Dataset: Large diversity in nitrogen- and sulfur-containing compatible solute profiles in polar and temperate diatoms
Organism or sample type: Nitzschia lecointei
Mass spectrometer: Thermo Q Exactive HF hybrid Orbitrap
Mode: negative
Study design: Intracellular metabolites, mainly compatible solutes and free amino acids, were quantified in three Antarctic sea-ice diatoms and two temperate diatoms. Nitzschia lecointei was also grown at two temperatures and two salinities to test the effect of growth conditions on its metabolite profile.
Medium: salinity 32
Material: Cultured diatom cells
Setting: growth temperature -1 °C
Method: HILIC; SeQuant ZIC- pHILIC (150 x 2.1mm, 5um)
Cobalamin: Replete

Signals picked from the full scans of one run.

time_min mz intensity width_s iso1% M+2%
10.48 172.062 2.2e5 6 - -
10.48 190.073 2.2e5 9 - -
10.48 146.071 2.0e5 22 - -
10.48 144.056 1.9e5 18 - -
10.48 96.008 1.9e5 14 - -
10.48 177.078 1.8e5 38 - -
10.48 121.040 1.7e5 18 - -
10.48 216.089 1.7e5 9 - -
10.48 137.035 1.6e5 11 - -
10.48 191.093 1.6e5 6 - -
10.48 108.056 1.4e5 7 - -
10.48 87.044 1.4e5 12 - -
10.48 201.077 1.2e5 12 - -
10.50 507.194 4.0e5 7 - -
10.51 91.021 1.8e5 5 - -
10.51 60.974 1.4e5 8 - -
10.51 113.023 9.2e4 5 - -
10.53 289.070 6.8e5 11 - -
10.53 275.075 3.2e5 10 - -
10.53 73.028 1.3e5 12 - -
10.54 291.067 2.5e5 9 - -
10.54 275.063 2.3e5 10 - -
10.54 429.161 2.0e5 7 - -
10.54 227.490 1.5e5 7 - -
10.54 146.024 1.1e5 12 - -
10.56 316.089 3.0e5 7 - -
10.57 108.019 1.2e5 6 - -
10.60 160.051 1.4e5 17 - -
10.60 131.070 1.4e5 14 - -
10.60 116.024 1.2e5 17 - -
10.60 116.933 1.2e5 6 - -
10.60 112.984 8.5e4 8 - -
10.60 146.035 8.2e4 7 - -
10.62 114.935 2.3e5 15 - -
10.62 237.023 1.2e5 18 - -
10.63 197.043 4.9e5 14 - -
10.63 410.204 2.2e5 9 - -
10.63 339.904 1.9e5 62 - -
10.63 112.039 8.2e4 9 - -
10.64 197.030 4.7e5 12 - -
10.64 373.112 1.8e5 12 - -
10.64 164.035 1.6e5 43 - -
10.64 373.100 1.4e5 9 - -
10.64 138.066 1.4e5 8 - -
10.64 108.056 1.2e5 8 - -
10.66 61.005 1.9e5 14 - -
10.66 115.075 1.7e5 48 - -
10.66 77.968 1.6e5 33 - -
10.66 163.024 1.3e5 10 - -
10.66 193.035 1.2e5 10 - -
10.67 117.928 8.7e4 7 - -
10.69 96.976 5.4e5 21 - -
10.69 191.019 1.5e5 22 - -
10.69 72.008 1.3e5 7 - -
10.69 125.899 9.3e4 9 - -
10.70 95.979 6.9e5 35 - -
10.70 316.163 4.1e5 12 - -
10.70 179.056 1.1e5 9 - -
10.72 174.954 2.0e5 18 - -
10.72 213.074 1.9e5 14 - -
10.72 72.992 1.3e5 29 - -
10.73 173.957 3.0e5 20 - -
10.73 187.061 1.8e5 21 - -
10.75 60.957 3.1e5 34 - -
10.75 63.999 1.7e5 10 - -
10.75 84.008 1.5e5 51 - -
10.75 129.091 8.0e4 7 - -
10.76 134.960 2.0e5 24 - -
10.76 61.010 1.8e5 6 - -
10.79 232.925 2.2e5 11 - -
10.79 60.974 1.9e5 8 - -
10.79 78.966 1.4e5 26 - -
10.79 143.034 9.1e4 8 - -
10.81 60.869 6.6e5 11 - -
10.81 208.934 2.2e5 12 - -
10.82 207.051 3.6e5 11 - -
10.82 304.145 3.0e5 12 - -
10.82 155.946 1.7e5 12 - -
10.85 116.927 6.9e5 37 - -
10.85 215.033 1.3e5 14 - -
10.87 61.005 2.2e5 11 - -
10.87 195.039 8.4e4 14 - -
10.88 131.035 4.4e5 5 - -
10.88 154.061 3.5e5 19 - -
10.88 75.993 1.7e5 45 - -
10.88 235.954 1.5e5 16 - -
10.88 135.944 1.1e5 38 - -
10.90 337.906 3.6e5 63 - -
10.90 61.027 3.0e5 10 - -
10.90 180.958 1.9e5 22 - -
10.90 96.984 1.4e5 25 - -
10.93 194.905 3.7e5 30 - -
10.93 112.984 1.0e5 10 - -
10.95 214.080 2.5e5 23 - -
10.95 171.011 1.9e5 42 - -
10.95 156.943 1.4e5 25 - -
10.96 163.062 3.1e5 9 - -
10.96 78.918 1.5e5 8 - -
10.99 65.013 6.9e5 8 - -
10.99 68.013 6.6e5 6 - -
10.99 82.029 5.7e5 8 - -
10.99 130.040 5.2e5 4 - -
10.99 148.051 5.1e5 7 - -
10.99 134.035 4.9e5 6 - -
10.99 82.040 4.7e5 12 - -
10.99 124.051 3.6e5 7 - -
10.99 122.035 3.5e5 9 - -
10.99 107.024 3.5e5 9 - -
10.99 133.051 3.3e5 12 - -
10.99 147.067 3.2e5 13 - -
10.99 110.035 3.0e5 7 - -
10.99 186.078 2.7e5 14 - -
10.99 140.965 2.3e5 21 - -
10.99 138.066 2.3e5 8 - -
10.99 146.072 2.2e5 7 - -
10.99 99.019 2.2e5 13 - -
10.99 108.056 1.8e5 7 - -
10.99 97.040 1.7e5 9 - -
10.99 177.078 1.7e5 10 - -
10.99 149.046 1.6e5 8 - -
10.99 137.035 1.6e5 9 - -
10.99 148.961 1.5e5 21 - -
10.99 172.062 1.5e5 12 - -
10.99 177.041 1.3e5 15 - -
10.99 239.106 8.9e4 8 - -
11.01 227.489 1.7e5 26 - -
11.01 141.001 1.3e5 46 - -
11.03 85.028 1.4e5 11 - -
11.04 61.008 1.4e5 6 - -
11.04 89.023 1.3e5 48 - -
11.06 91.058 4.2e5 11 - -
11.06 61.027 3.0e5 19 - -
11.06 91.021 1.4e5 22 - -
11.06 115.003 1.0e5 5 - -
11.07 132.983 2.5e5 21 - -
11.10 181.014 2.5e5 13 - -
11.10 256.237 8.0e4 6 - -
11.10 137.940 7.4e4 7 - -
11.14 272.173 1.3e5 17 - -
11.15 60.869 6.8e5 6 - -
11.15 225.034 2.2e5 17 - -
11.15 157.012 9.9e4 11 - -
11.18 141.001 1.2e5 6 - -
11.18 117.928 1.1e5 9 - -
11.20 168.015 2.6e5 17 - -
11.20 201.019 2.0e5 14 - -
11.20 299.098 1.6e5 12 - -
11.20 207.036 1.3e5 5 - -
11.23 167.043 6.2e5 17 - -
11.23 118.050 4.3e5 12 - -
11.23 319.027 2.4e5 13 - -
11.23 146.058 1.4e5 14 - -
11.23 101.060 1.4e5 17 - -
11.23 335.083 1.2e5 9 - -
11.24 313.113 4.2e5 10 - -
11.24 113.035 2.9e5 20 - -
11.24 185.041 2.0e5 18 - -
11.24 165.040 1.6e5 25 - -
11.24 230.039 1.3e5 16 - -
11.26 101.071 1.2e5 7 - -
11.27 313.101 1.9e5 13 - -
11.27 72.992 1.0e5 16 - -
11.27 94.029 8.1e4 8 - -
11.29 255.233 5.1e5 13 - -
11.29 283.265 4.6e5 17 - -
11.29 61.027 3.2e5 13 - -
11.29 123.901 2.9e5 12 - -
11.29 108.056 1.3e5 10 - -
11.29 227.482 1.2e5 5 - -
11.30 145.051 6.9e5 9 - -
11.30 65.013 6.2e5 5 - -
11.30 92.024 5.7e5 7 - -
11.30 205.159 5.6e5 713 - -
11.30 105.045 5.1e5 6 - -
11.30 136.051 4.3e5 9 - -
11.30 123.055 4.0e5 8 - -
11.30 157.051 3.7e5 11 - -
11.30 186.078 3.5e5 5 - -
11.30 150.066 3.3e5 7 - -
11.30 122.035 3.2e5 8 - -
11.30 60.947 2.8e5 25 - -
11.30 162.067 2.8e5 11 - -
11.30 61.004 2.7e5 23 - -
11.30 125.035 2.1e5 17 - -
11.30 99.019 1.9e5 28 - -
11.30 177.078 1.8e5 19 - -
11.30 144.056 1.6e5 16 - -
11.30 96.056 1.4e5 6 - -
11.30 198.078 1.3e5 14 - -
11.30 137.035 1.0e5 14 - -
11.30 112.039 9.5e4 7 - -
11.30 191.056 7.6e4 7 - -
11.32 130.040 4.1e5 8 - -
11.32 90.009 2.8e5 6 - -
11.32 60.957 2.5e5 9 - -
11.32 124.051 1.9e5 20 - -
11.32 187.062 1.6e5 17 - -
11.32 121.040 1.5e5 12 - -
11.32 202.073 9.2e4 7 - -
11.33 114.935 2.1e5 71 - -
